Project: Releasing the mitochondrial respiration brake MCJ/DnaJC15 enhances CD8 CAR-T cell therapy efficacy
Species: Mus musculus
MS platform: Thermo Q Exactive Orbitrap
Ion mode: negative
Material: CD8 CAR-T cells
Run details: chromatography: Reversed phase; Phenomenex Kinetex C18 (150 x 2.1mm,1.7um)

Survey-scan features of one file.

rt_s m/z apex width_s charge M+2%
43 102.949 2.6e5 1 - -
43 242.917 2.2e5 1 - -
43 104.929 2.0e5 2 - -
43 415.183 1.8e5 1 - -
43 154.933 1.7e5 1 - -
43 172.868 1.7e5 2 - -
43 208.941 1.6e5 2 - -
43 130.940 1.6e5 2 - -
43 141.868 1.3e5 3 - -
43 139.908 1.3e5 1 - -
43 183.898 1.3e5 1 - -
43 203.844 1.2e5 2 - -
43 116.949 1.2e5 2 - -
43 126.881 1.1e5 2 - -
43 143.865 1.1e5 5 - -
43 159.879 1.0e5 2 - -
43 198.913 9.5e4 1 - -
43 110.943 9.2e4 1 - -
43 191.855 8.4e4 2 - -
43 138.910 8.1e4 1 - -
44 209.005 6.2e5 2 - -
44 200.965 5.4e5 4 - -
44 175.983 5.2e5 2 - -
44 296.916 4.6e5 2 - -
44 161.850 3.4e5 2 - -
44 163.847 3.3e5 2 - -
44 165.999 3.1e5 2 - -
44 260.890 3.0e5 1 - -
44 158.979 3.0e5 2 - -
44 218.899 2.8e5 1 - -
44 237.001 2.7e5 2 - -
44 171.832 2.5e5 2 - -
44 180.947 2.3e5 1 - -
44 120.989 2.1e5 2 - -
44 104.995 2.0e5 2 - -
44 229.960 1.9e5 2 - -
44 343.076 1.9e5 2 - -
44 286.930 1.9e5 1 - -
44 354.936 1.7e5 2 - -
44 240.879 1.7e5 1 - -
44 138.860 1.7e5 2 - -
44 267.030 1.5e5 2 - -
44 370.908 1.2e5 3 - -
44 294.956 1.1e5 4 - -
44 159.860 9.3e4 3 - -
44 108.989 9.1e4 4 - -
44 154.960 9.1e4 1 - -
44 99.009 9.0e4 5 - -
44 258.924 7.4e4 2 - -
44 174.827 5.9e5 2 1 76
44 288.907 5.8e5 2 - -
44 167.834 5.1e5 3 - -
44 142.951 4.2e5 2 - -
44 340.920 4.0e5 3 - -
44 171.832 3.8e5 1 - -
44 260.912 3.5e5 2 - -
44 186.915 3.4e5 1 - -
44 188.912 3.2e5 1 - -
44 158.920 3.0e5 2 - -
44 242.976 2.8e5 2 - -
44 221.988 2.8e5 2 - -
44 242.924 2.6e5 2 - -
44 214.949 2.3e5 1 - -
44 112.959 2.3e5 2 - -
44 320.869 2.2e5 2 - -
44 356.893 2.1e5 3 - -
44 316.902 2.0e5 1 - -
44 446.867 1.9e5 2 - -
44 290.904 1.9e5 1 - -
44 266.962 1.9e5 2 - -
44 346.937 1.9e5 2 - -
44 124.959 1.9e5 2 - -
44 348.864 1.8e5 1 - -
44 173.829 1.7e5 2 - -
44 262.910 1.5e5 1 - -
44 350.860 1.3e5 1 - -
44 546.882 1.2e5 1 - -
44 176.051 1.2e5 2 - -
44 272.937 1.2e5 2 - -
44 268.953 1.1e5 3 - -
44 266.988 1.1e5 3 - -
44 236.959 9.9e4 2 - -
44 607.936 9.8e4 3 - -
44 304.946 7.5e4 2 - -
44 123.902 7.5e4 2 - -
44 232.962 7.0e4 2 - -
44 338.906 6.8e4 3 - -
44 114.937 6.6e4 4 - -
44 320.960 5.4e5 3 - -
44 126.965 5.3e5 12 - -
44 242.934 4.7e5 3 - -
44 260.957 3.9e5 3 - -
44 154.972 3.9e5 2 - -
44 272.914 3.4e5 4 - -
44 330.898 3.3e5 2 - -
44 172.938 2.7e5 2 - -
44 520.932 2.6e5 2 - -
44 198.941 2.6e5 2 - -
44 284.934 2.5e5 3 - -
44 266.952 2.4e5 3 - -
44 230.925 2.3e5 2 - -
44 208.963 1.8e5 2 - -
44 278.994 1.8e5 3 - -
44 450.927 1.6e5 1 - -
44 324.911 1.6e5 2 - -
44 386.887 1.6e5 2 - -
44 312.930 1.5e5 4 - -
44 398.885 1.4e5 2 - -
44 285.932 1.3e5 4 - -
44 502.856 1.3e5 3 - -
44 312.925 1.1e5 3 - -
44 344.913 1.0e5 3 - -
44 434.911 1.0e5 2 - -
44 450.882 9.4e4 1 - -
44 384.890 9.1e4 2 - -
44 528.916 9.1e4 2 - -
44 492.937 9.1e4 2 - -
44 244.919 9.0e4 3 - -
44 318.869 8.5e4 2 - -
44 432.916 6.0e5 2 - -
44 358.893 6.0e5 3 - -
44 312.952 5.9e5 3 - -
44 295.080 5.8e5 4 - -
44 366.924 5.5e5 3 - -
44 196.983 4.8e5 3 - -
44 334.939 4.6e5 3 - -
44 288.952 4.4e5 3 - -
44 207.009 4.2e5 3 - -
44 340.947 3.8e5 3 - -
44 284.957 3.7e5 3 - -
44 394.919 3.6e5 3 - -
44 190.975 3.5e5 3 - -
44 376.908 3.3e5 3 - -
44 372.909 3.2e5 3 - -
44 348.913 3.2e5 2 - -
44 454.898 3.1e5 2 - -
44 260.945 2.7e5 2 - -
44 344.942 2.7e5 3 - -
44 414.905 2.7e5 2 - -
44 348.955 2.6e5 3 - -
44 78.998 2.6e5 2 - -
44 360.888 2.6e5 2 - -
44 474.926 2.3e5 2 - -
44 280.968 2.3e5 2 - -
44 328.898 2.2e5 3 - -
44 218.970 2.2e5 3 - -
44 422.914 2.2e5 2 - -
44 338.929 2.2e5 2 - -
44 302.913 2.1e5 2 - -
44 386.910 2.0e5 2 - -
44 184.963 1.9e5 3 - -
44 217.989 1.9e5 3 - -
44 317.462 1.8e5 2 - -
44 426.903 1.8e5 1 - -
44 510.905 1.8e5 1 - -
44 616.890 1.7e5 1 - -
44 90.998 1.7e5 3 - -
44 496.887 1.6e5 2 - -
44 208.946 1.6e5 2 - -
44 428.894 1.6e5 2 - -
44 292.965 1.6e5 3 - -
44 570.927 1.5e5 2 - -
44 338.916 1.5e5 4 - -
44 197.852 1.5e5 2 - -
44 322.918 1.5e5 2 - -
44 404.921 1.5e5 2 - -
44 488.906 1.5e5 2 - -
44 250.955 1.4e5 2 - -
44 520.867 1.4e5 1 - -
44 234.962 1.4e5 3 - -
44 332.893 1.4e5 2 - -
44 374.904 1.3e5 2 - -
44 108.997 1.2e5 2 - -
44 446.931 1.2e5 2 - -
44 232.986 1.2e5 4 - -
44 226.957 1.1e5 2 - -
44 436.887 1.1e5 1 - -
44 300.909 1.1e5 4 - -
44 380.940 1.1e5 2 - -
44 296.948 1.0e5 3 - -
44 222.056 1.0e5 2 - -
44 240.961 1.0e5 2 - -
44 264.936 9.7e4 2 - -
44 416.901 9.4e4 2 - -
44 436.929 7.6e4 2 - -
45 148.967 6.0e5 4 - -
45 176.962 4.9e5 3 - -
45 428.927 3.5e5 2 - -
45 116.072 2.5e5 4 - -
45 538.900 2.4e5 2 - -
45 288.940 1.9e5 3 - -
45 400.932 1.7e5 2 - -
45 354.926 1.6e5 2 - -
45 94.993 1.6e5 3 - -
45 330.908 1.6e5 3 - -
45 185.939 1.5e5 3 - -
45 408.934 1.4e5 2 - -
45 272.945 1.4e5 2 - -
45 235.004 1.3e5 4 - -
45 444.868 1.2e5 3 - -
45 139.978 1.2e5 2 - -
45 644.885 1.1e5 1 - -
45 280.926 1.1e5 2 - -
45 584.906 9.0e4 1 - -
45 269.212 6.2e4 2 - -
45 316.947 3.1e5 2 - -
45 478.921 3.0e5 3 - -
45 204.046 1.4e5 2 - -
45 482.893 1.2e5 2 - -
45 184.971 1.2e5 2 - -
45 474.862 1.2e5 3 - -
45 345.911 1.0e5 2 - -
45 221.992 9.8e4 3 - -
45 277.992 9.4e4 2 - -
45 236.941 3.2e5 2 - -
45 121.009 2.2e5 2 - -
45 190.859 1.7e5 4 - -
45 271.945 1.0e5 2 - -
45 308.926 8.9e4 2 - -
45 566.895 8.5e4 2 - -
45 652.893 8.3e4 2 - -
45 447.865 8.2e4 1 - -
45 250.908 3.1e5 4 - -
45 331.896 2.7e5 3 - -
45 256.955 2.4e5 4 - -
45 287.965 1.7e5 2 - -
45 227.986 1.6e5 2 - -
45 338.026 1.2e5 2 - -
45 267.085 1.1e5 2 - -
45 373.906 9.8e4 3 - -
45 211.831 9.2e4 1 - -
45 475.860 9.1e4 2 - -
45 175.978 8.4e4 2 - -
45 581.884 8.0e4 2 - -
45 604.888 7.7e4 2 - -
45 355.884 7.6e4 1 - -
45 262.957 6.3e4 2 - -
45 172.958 6.2e4 3 - -
46 88.004 4.8e5 4 - -
46 189.994 3.0e5 3 - -
46 204.864 2.5e5 2 - -
46 255.947 2.4e5 2 - -
46 154.972 2.2e5 1 - -
46 227.952 2.0e5 3 - -
46 281.926 1.9e5 1 - -
46 299.895 1.7e5 1 - -
46 164.962 1.7e5 2 - -
46 143.884 1.4e5 1 - -
46 327.890 1.3e5 1 - -
46 239.960 1.3e5 2 - -
46 134.047 1.0e5 3 - -
46 209.984 8.8e4 1 - -
46 160.038 8.7e4 65 - -
46 190.978 8.1e4 2 - -
46 109.041 7.0e4 5 - -
46 202.941 6.0e5 2 - -
46 125.873 5.9e5 2 - -
46 267.910 5.9e5 2 - -
46 215.868 5.6e5 2 - -
46 179.936 4.7e5 2 - -
46 239.916 4.4e5 2 - -
46 177.845 4.4e5 1 - -
46 217.866 4.3e5 2 - -
46 221.947 2.6e5 2 - -
46 222.830 2.1e5 1 - -
46 214.893 2.0e5 1 - -
46 232.859 2.0e5 1 - -
46 115.040 1.8e5 15 - -
46 280.941 1.6e5 4 - -
46 359.891 1.6e5 2 - -
46 335.898 1.4e5 1 - -
46 224.827 1.3e5 3 - -
46 135.902 1.3e5 1 - -
46 234.856 1.2e5 2 - -
46 223.963 1.1e5 2 - -
46 135.946 9.5e4 1 - -
46 205.936 8.8e4 2 - -
46 722.862 8.2e4 1 - -
46 129.867 7.5e4 1 - -
46 201.802 7.2e4 1 - -
46 271.917 5.2e5 3 - -
46 91.004 3.0e5 10 - -
46 197.902 3.0e5 2 - -
46 268.918 1.6e5 1 - -
46 299.911 1.5e5 2 - -
46 236.968 1.4e5 4 - -
46 146.988 1.4e5 4 - -
46 188.962 1.3e5 1 - -
46 174.983 1.2e5 3 - -
46 235.926 1.0e5 1 - -
46 85.004 9.7e4 59 - -
46 295.905 9.5e4 1 - -
46 113.036 9.1e4 3 - -
46 161.926 8.3e4 1 - -
46 318.895 8.1e4 2 - -
46 309.921 7.7e4 1 - -
46 321.893 7.2e4 1 - -
46 313.927 7.0e4 3 - -
46 132.935 5.9e4 3 - -
47 193.927 4.7e5 6 - -
47 145.931 3.4e5 2 - -
47 163.941 1.3e5 2 - -
47 117.936 9.9e4 2 - -
47 103.931 8.7e4 5 - -
47 99.020 8.5e4 3 - -
47 105.947 6.1e4 4 - -
47 236.978 5.4e5 1 - -
47 149.937 5.0e5 5 - -
47 264.973 3.8e5 1 - -
47 366.056 3.3e5 1 - -
47 188.014 2.2e5 1 - -
47 219.009 2.1e5 2 - -
47 244.004 1.9e5 1 - -
47 276.031 1.9e5 1 - -
47 394.051 1.7e5 1 - -
47 114.020 7.8e4 2 - -
47 313.863 7.1e4 6 - -
47 607.017 6.5e4 1 - -
47 204.993 6.3e5 1 - -
47 149.004 5.4e5 1 - -
47 231.968 4.3e5 1 - -
47 191.947 3.9e5 2 - -
47 157.012 3.6e5 2 - -
47 328.059 3.2e5 2 - -
47 233.947 2.9e5 1 - -
47 218.982 2.6e5 1 - -
47 240.049 2.6e5 1 - -
47 196.023 2.5e5 2 - -
47 213.889 2.2e5 1 - -
47 230.958 1.9e5 1 - -
47 215.886 1.8e5 1 - -
47 188.949 1.8e5 1 - -
47 273.987 1.7e5 1 - -
47 147.958 1.7e5 2 - -
47 226.981 1.7e5 1 - -
47 191.014 1.5e5 1 - -
47 205.952 1.5e5 1 - -
47 420.066 1.4e5 1 - -
47 311.997 1.3e5 1 - -
47 247.962 1.2e5 1 - -
47 648.043 1.1e5 1 - -
47 324.929 9.1e4 1 - -
47 110.976 8.9e4 2 - -
47 100.004 8.6e4 3 - -
47 358.988 7.8e4 1 - -
47 257.993 7.8e4 1 - -
47 201.957 7.6e4 2 - -
47 428.002 7.2e4 1 - -
47 185.971 7.1e4 1 - -
47 215.067 7.0e4 1 - -
47 130.051 6.6e4 2 - -
47 207.051 6.5e4 12 - -
47 279.060 6.4e4 1 - -
47 180.921 6.2e4 1 - -
47 119.035 5.9e4 2 - -
47 184.934 5.1e5 1 - -
47 171.947 4.8e5 2 - -
47 156.939 4.8e5 1 - -
47 186.046 3.5e5 1 - -
47 147.921 3.5e5 5 - -
47 565.048 3.2e5 2 1 -
47 190.950 3.0e5 2 - -
47 201.038 2.5e5 1 - -
47 362.994 1.8e5 1 - -
47 231.009 1.7e5 1 - -
47 304.061 1.6e5 1 - -
47 361.996 1.5e5 1 - -
47 239.903 1.4e5 1 - -
47 274.985 1.3e5 1 - -
47 338.067 1.3e5 2 - -
47 267.971 1.3e5 1 - -
47 185.013 1.2e5 1 - -
47 181.919 1.1e5 1 - -
47 192.945 9.7e4 2 - -
47 363.992 8.6e4 1 - -
47 290.874 7.8e4 1 - -
47 260.023 7.0e4 1 - -
47 133.992 6.4e4 1 - -
47 145.014 6.2e4 2 - -
47 259.935 5.8e4 1 - -
48 71.014 5.1e5 1 - -
48 218.886 2.1e5 1 - -
48 174.041 1.2e5 2 - -
48 173.963 1.1e5 1 - -
48 155.952 8.6e4 1 - -
48 126.905 7.7e4 2 - -
48 180.913 7.2e4 1 - -
48 322.045 6.5e4 8 - -
48 628.056 6.4e4 2 - -
48 188.857 6.4e4 2 - -
48 406.040 6.1e4 1 - -
48 404.044 5.5e5 1 - -
48 208.974 4.0e5 1 - -
48 243.909 2.7e5 1 - -
48 242.911 2.4e5 1 - -
48 247.985 2.1e5 1 - -
48 281.922 1.8e5 1 - -
48 98.964 1.8e5 2 - -
48 73.030 1.5e5 1 - -
48 175.933 1.4e5 1 - -
